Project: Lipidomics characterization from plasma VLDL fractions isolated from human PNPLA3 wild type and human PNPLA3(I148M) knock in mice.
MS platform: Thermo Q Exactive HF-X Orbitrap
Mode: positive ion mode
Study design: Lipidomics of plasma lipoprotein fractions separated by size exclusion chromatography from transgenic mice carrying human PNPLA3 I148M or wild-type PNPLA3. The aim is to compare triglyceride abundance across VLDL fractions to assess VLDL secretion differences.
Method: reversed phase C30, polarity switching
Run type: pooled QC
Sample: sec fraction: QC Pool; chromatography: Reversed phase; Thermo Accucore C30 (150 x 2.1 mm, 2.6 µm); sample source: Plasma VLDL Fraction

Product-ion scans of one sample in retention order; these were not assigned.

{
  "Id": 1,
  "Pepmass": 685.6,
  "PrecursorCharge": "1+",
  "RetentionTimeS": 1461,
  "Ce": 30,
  "m_z": [63.0,63.0,68.2,71.1,71.1,71.1,74.2,77.4,173.9,176.3,193.0,221.9,301.5,370.4,373.9,577.0,578.0,647.9],
  "RelativeIntensity": [20,19,26,24,20,18,19,19,20,21,19,100,33,19,18,20,21,21]
}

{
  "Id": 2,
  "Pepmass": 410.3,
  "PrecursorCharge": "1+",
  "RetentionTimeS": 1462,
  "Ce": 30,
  "m_z": [60.6,65.5,66.2,80.8,81.9,97.2,100.2,123.3,183.2,194.7,225.3,225.3,232.3,234.9,237.5,301.5,329.7,374.4],
  "RelativeIntensity": [38,43,38,44,50,40,41,39,45,40,100,45,39,46,49,41,39,47]
}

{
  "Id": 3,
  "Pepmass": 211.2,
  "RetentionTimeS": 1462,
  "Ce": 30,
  "m_z": [51.7,63.0,77.3,84.4,84.5,86.3,99.9,111.6,127.3,132.0,144.1,150.6,151.4,181.2,181.5,183.4,183.8,199.7],
  "RelativeIntensity": [85,88,87,100,89,89,86,91,83,94,89,97,95,88,93,99,91,90]
}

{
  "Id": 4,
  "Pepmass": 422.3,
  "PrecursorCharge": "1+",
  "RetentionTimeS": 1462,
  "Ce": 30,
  "m_z": [60.6,61.1,63.3,65.4,65.8,78.9,80.6,96.5,214.5,221.6,223.0,225.3,225.3,236.5,248.3,346.9,354.5,412.5],
  "RelativeIntensity": [42,49,47,55,42,46,45,50,49,44,44,76,100,50,51,47,54,63]
}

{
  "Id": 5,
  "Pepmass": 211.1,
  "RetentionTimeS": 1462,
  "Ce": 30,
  "m_z": [54.8,55.0,58.7,61.0,63.4,63.4,65.4,66.0,68.7,71.6,78.0,91.1,100.8,106.0,107.3,108.4,186.8,200.8],
  "RelativeIntensity": [99,100,83,87,97,94,90,88,94,98,92,93,95,87,92,89,92,98]
}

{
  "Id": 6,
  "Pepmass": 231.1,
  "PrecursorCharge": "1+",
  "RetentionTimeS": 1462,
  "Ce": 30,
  "m_z": [50.2,65.6,65.6,68.2,68.3,68.3,68.4,71.1,74.2,75.5,90.8,102.4,129.7,145.8,151.8,158.4,166.4,169.0],
  "RelativeIntensity": [69,86,76,100,76,78,69,74,73,71,72,66,73,73,70,67,68,67]
}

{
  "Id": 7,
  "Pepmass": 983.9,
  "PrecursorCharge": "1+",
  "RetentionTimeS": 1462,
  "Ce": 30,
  "m_z": [68.1,68.1,68.2,81.9,116.3,118.7,134.4,139.2,141.4,232.6,237.2,267.5,282.4,301.5,340.1,420.3,542.7,751.7],
  "RelativeIntensity": [40,37,36,40,42,41,38,36,36,34,37,39,34,100,37,35,36,37]
}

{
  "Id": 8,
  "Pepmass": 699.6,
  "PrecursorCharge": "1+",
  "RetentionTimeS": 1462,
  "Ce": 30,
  "m_z": [68.0,71.0,95.8,102.1,115.3,120.5,146.9,151.4,224.8,301.5,347.7,383.0,517.5,548.6,550.7,581.4,622.5,649.4],
  "RelativeIntensity": [41,37,34,40,35,34,34,38,100,35,41,41,35,36,37,37,36,36]
}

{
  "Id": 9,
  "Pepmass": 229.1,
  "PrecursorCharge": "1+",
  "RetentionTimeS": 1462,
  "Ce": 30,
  "m_z": [58.7,63.5,79.0,101.6,116.0,123.8,134.6,142.6,167.4,183.6,188.9,224.8,224.8],
  "RelativeIntensity": [84,73,82,69,71,70,66,74,78,87,78,99,100]
}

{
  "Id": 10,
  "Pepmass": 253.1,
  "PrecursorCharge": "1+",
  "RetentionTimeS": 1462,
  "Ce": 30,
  "m_z": [53.3,65.6,68.2,68.3,71.1,71.1,74.3,80.7,80.9,83.9,118.7,133.4,133.6,151.3,152.1,160.5,171.7,222.7],
  "RelativeIntensity": [21,21,23,23,21,20,27,22,20,22,25,21,21,21,21,20,22,100]
}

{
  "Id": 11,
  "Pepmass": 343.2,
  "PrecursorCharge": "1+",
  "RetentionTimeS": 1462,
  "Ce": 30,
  "m_z": [61.8,65.1,65.9,65.9,68.1,72.4,73.7,103.1,110.8,123.5,135.3,147.9,155.7,165.1,171.0,178.5,223.2,301.5],
  "RelativeIntensity": [41,37,39,41,43,33,54,41,40,38,41,37,38,44,40,43,100,41]
}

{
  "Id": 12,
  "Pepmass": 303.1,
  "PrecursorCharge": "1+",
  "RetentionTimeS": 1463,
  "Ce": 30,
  "m_z": [53.6,54.0,63.6,64.8,65.5,66.1,68.2,97.4,100.4,109.8,113.8,129.6,131.1,133.2,142.9,158.8,222.6,301.5],
  "RelativeIntensity": [28,27,30,28,33,28,28,28,27,27,34,33,30,31,30,27,100,38]
}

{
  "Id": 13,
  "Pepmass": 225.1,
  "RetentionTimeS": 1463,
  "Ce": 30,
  "m_z": [60.9,63.5,66.1,68.7,68.8,68.8,74.7,84.1,89.7,99.3,129.5,169.2,204.4,224.9],
  "RelativeIntensity": [61,58,55,55,71,55,64,63,68,59,63,56,61,100]
}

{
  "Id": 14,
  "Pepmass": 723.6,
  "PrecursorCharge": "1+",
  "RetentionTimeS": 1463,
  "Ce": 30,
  "m_z": [51.3,60.5,60.5,63.2,65.5,68.2,70.8,71.0,81.7,101.7,165.6,178.4,238.7,297.1,301.5,345.8,585.5,693.1],
  "RelativeIntensity": [26,27,34,30,29,29,30,37,34,29,30,35,38,32,100,30,28,29]
}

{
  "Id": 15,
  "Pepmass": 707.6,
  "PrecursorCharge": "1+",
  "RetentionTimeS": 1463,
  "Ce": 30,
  "m_z": [58.2,65.6,68.3,68.3,77.4,77.4,77.6,80.8,81.1,118.0,124.5,167.6,189.1,222.1,261.6,301.5,479.3,681.1],
  "RelativeIntensity": [31,35,34,35,33,29,30,31,32,30,29,30,30,100,35,38,33,36]
}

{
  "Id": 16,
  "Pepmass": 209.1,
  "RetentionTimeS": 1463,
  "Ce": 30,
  "m_z": [56.3,56.4,56.8,63.0,63.0,63.0,64.3,68.2,68.2,68.2,68.3,71.1,77.5,113.0,118.8,123.4,152.3,207.4],
  "RelativeIntensity": [62,63,69,65,72,69,65,75,76,79,79,73,100,62,72,73,81,68]
}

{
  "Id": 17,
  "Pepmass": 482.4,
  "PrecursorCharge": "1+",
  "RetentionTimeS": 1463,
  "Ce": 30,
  "m_z": [53.0,53.4,58.9,63.6,63.6,66.2,67.1,68.8,74.9,78.1,85.4,93.4,137.5,139.9,221.3,301.5,313.8,408.3],
  "RelativeIntensity": [20,18,19,19,19,21,19,21,20,21,20,19,18,22,100,31,18,20]
}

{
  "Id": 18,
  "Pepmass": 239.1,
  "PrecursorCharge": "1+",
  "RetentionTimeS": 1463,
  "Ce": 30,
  "m_z": [51.7,60.3,60.7,65.6,68.3,70.9,71.2,102.4,112.3,113.8,115.4,124.8,127.4,128.5,133.8,153.2,161.2,223.2],
  "RelativeIntensity": [20,20,22,21,28,25,20,22,23,21,21,23,21,23,22,24,23,100]
}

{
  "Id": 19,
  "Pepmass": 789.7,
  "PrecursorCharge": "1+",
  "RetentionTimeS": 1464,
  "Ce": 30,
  "m_z": [62.9,65.5,68.1,68.2,74.1,88.1,102.3,126.2,149.5,151.0,224.3,252.2,299.6,302.9,321.0,409.1,412.2,433.6],
  "RelativeIntensity": [36,37,46,35,39,36,38,34,35,33,100,41,36,40,35,43,40,39]
}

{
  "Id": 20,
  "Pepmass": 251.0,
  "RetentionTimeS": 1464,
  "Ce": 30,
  "m_z": [50.8,50.8,55.8,57.1,63.5,63.9,66.0,66.1,68.7,68.8,68.8,70.9,71.7,72.7,109.3,168.0,224.2,224.3],
  "RelativeIntensity": [41,41,40,44,63,47,44,43,48,44,42,41,47,42,52,43,100,56]
}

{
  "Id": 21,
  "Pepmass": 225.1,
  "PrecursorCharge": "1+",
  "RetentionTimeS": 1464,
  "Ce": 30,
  "m_z": [53.9,59.2,60.5,60.5,65.5,68.1,68.2,68.2,68.3,68.4,71.2,99.6,113.6,141.9,157.5,198.0,220.3,221.9],
  "RelativeIntensity": [16,16,16,16,19,17,17,23,19,19,21,16,17,17,20,16,19,100]
}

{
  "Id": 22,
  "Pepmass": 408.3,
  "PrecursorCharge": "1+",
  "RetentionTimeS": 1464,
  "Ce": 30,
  "m_z": [51.8,62.9,63.3,65.6,68.2,71.8,80.8,94.1,97.4,138.2,160.3,189.0,224.5,224.6,315.9,346.9,365.4,388.1],
  "RelativeIntensity": [49,50,50,61,54,60,51,49,52,48,54,53,79,100,64,56,59,53]
}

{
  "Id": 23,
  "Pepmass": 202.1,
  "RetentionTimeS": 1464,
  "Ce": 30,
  "m_z": [54.7,58.2,60.0,60.4,62.1,65.4,65.5,72.7,74.0,74.0,84.6,101.3,128.0,151.4,182.3],
  "RelativeIntensity": [93,76,78,81,71,63,70,73,100,84,75,74,80,78,81]
}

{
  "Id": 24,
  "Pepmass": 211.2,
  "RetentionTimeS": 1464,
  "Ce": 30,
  "m_z": [57.3,63.5,66.0,66.1,68.4,68.4,68.8,68.8,71.6,80.9,81.6,106.1,121.2,133.5,139.7,142.0,203.8,206.1],
  "RelativeIntensity": [70,96,91,78,83,73,71,91,80,82,85,79,75,100,81,94,81,93]
}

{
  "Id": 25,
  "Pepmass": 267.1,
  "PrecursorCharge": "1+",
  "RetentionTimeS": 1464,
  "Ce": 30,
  "m_z": [53.7,60.6,61.2,62.9,65.5,65.6,68.2,68.2,68.3,71.1,74.1,94.0,107.8,134.2,150.8,157.2,219.5,225.6],
  "RelativeIntensity": [51,50,48,48,79,59,58,56,60,51,52,50,57,50,47,50,52,100]
}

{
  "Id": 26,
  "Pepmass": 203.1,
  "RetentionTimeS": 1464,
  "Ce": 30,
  "m_z": [55.6,62.8,62.8,65.5,68.2,76.9,84.1,86.4,102.4,103.7,117.2,124.7,129.8,142.9,145.2,146.1,147.1,153.7],
  "RelativeIntensity": [91,86,88,82,84,87,81,93,85,84,95,100,81,80,82,87,91,97]
}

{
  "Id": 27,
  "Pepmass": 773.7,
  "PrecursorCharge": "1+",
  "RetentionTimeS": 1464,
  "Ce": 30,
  "m_z": [58.4,63.0,63.0,63.0,68.2,76.6,92.8,96.6,102.1,130.5,132.0,169.3,200.2,216.8,221.5,277.5,301.5,377.1],
  "RelativeIntensity": [15,17,14,16,15,17,16,16,16,16,16,15,16,16,100,15,23,17]
}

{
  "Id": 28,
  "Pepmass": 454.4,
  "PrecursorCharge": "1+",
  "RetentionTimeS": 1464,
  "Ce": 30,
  "m_z": [58.5,60.5,64.1,65.4,65.4,66.9,77.2,77.3,84.5,121.7,197.7,269.7,301.5,301.5,383.4],
  "RelativeIntensity": [44,54,46,63,61,49,64,53,60,48,50,56,99,100,58]
}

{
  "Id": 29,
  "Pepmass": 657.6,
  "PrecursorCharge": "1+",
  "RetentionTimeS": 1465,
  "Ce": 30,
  "m_z": [58.7,61.0,63.5,66.0,68.7,68.8,71.6,71.8,75.6,98.1,138.2,201.0,295.1,301.5,301.5,310.5,408.6,437.3],
  "RelativeIntensity": [47,44,41,50,40,40,42,41,44,42,50,41,46,58,100,43,71,44]
}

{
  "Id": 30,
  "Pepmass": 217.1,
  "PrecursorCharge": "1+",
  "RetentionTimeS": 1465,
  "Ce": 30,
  "m_z": [55.2,56.1,65.5,65.6,65.6,71.1,75.5,77.6,78.2,78.6,82.5,91.4,93.6,129.5,129.8,134.7,139.9,159.5],
  "RelativeIntensity": [80,76,87,86,80,95,79,80,76,73,84,88,100,79,78,77,75,81]
}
